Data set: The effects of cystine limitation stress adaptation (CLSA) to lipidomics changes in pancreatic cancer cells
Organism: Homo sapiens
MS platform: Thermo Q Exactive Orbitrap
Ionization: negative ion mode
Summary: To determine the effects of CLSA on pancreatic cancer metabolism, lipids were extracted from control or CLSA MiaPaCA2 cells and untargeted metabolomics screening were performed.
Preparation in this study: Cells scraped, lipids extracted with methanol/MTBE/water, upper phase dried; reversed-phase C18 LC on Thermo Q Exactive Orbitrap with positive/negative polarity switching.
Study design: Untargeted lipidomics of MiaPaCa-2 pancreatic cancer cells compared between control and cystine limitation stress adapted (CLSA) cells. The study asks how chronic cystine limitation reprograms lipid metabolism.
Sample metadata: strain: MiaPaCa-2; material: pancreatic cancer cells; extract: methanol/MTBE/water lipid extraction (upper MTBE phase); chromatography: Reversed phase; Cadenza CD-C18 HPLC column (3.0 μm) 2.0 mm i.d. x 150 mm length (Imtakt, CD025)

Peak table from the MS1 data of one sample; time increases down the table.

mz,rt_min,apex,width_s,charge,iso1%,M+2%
291.1451,13.59,1.7e5,30,-,-,-
325.3115,13.59,1.7e5,23,-,-,-
450.1989,13.59,1.5e5,20,-,-,-
508.2036,13.59,1.5e5,23,-,-,-
494.2248,13.59,1.4e5,20,-,-,-
343.1766,13.59,1.3e5,13,-,-,-
377.1822,13.59,1.3e5,40,-,-,-
205.0723,13.59,1.3e5,134,-,-,-
387.1290,13.59,1.2e5,48,-,-,-
492.2090,13.59,1.2e5,14,-,-,-
522.2197,13.59,1.2e5,14,-,-,-
422.1670,13.59,1.2e5,23,-,-,-
333.9384,13.59,1.2e5,124,-,-,-
426.1622,13.59,1.2e5,11,-,-,-
216.0963,13.59,1.2e5,25,-,-,-
231.1241,13.59,1.1e5,37,-,-,-
551.2702,13.59,1.1e5,30,-,-,-
420.1969,13.59,1.1e5,35,-,-,-
346.1593,13.59,1.1e5,25,-,-,-
395.1930,13.59,1.0e5,16,-,-,-
451.0390,13.59,7.9e4,36,-,-,-
361.1871,13.59,7.5e4,28,-,-,-
247.1188,13.59,7.3e4,28,-,-,-
357.1187,13.59,6.9e4,16,-,-,-
348.1299,13.59,5.6e4,23,-,-,-
379.1979,13.59,5.4e4,35,-,-,-
274.1378,13.59,5.0e4,54,-,-,-
361.1146,13.59,4.9e4,16,-,-,-
369.3012,13.64,1.1e5,20,-,-,-
376.1701,13.64,8.5e4,25,-,-,-
575.2721,13.64,7.9e4,62,-,-,-
349.0130,13.64,7.8e4,45,-,-,-
449.2398,13.64,7.6e4,31,-,-,-
531.2073,13.64,7.6e4,46,-,-,-
561.2565,13.64,7.0e4,43,-,-,-
304.1121,13.64,6.9e4,11,-,-,-
306.1278,13.64,6.9e4,45,-,-,-
497.2239,13.64,6.3e4,16,-,-,-
491.2501,13.64,6.0e4,23,-,-,-
589.2512,13.64,5.7e4,23,-,-,-
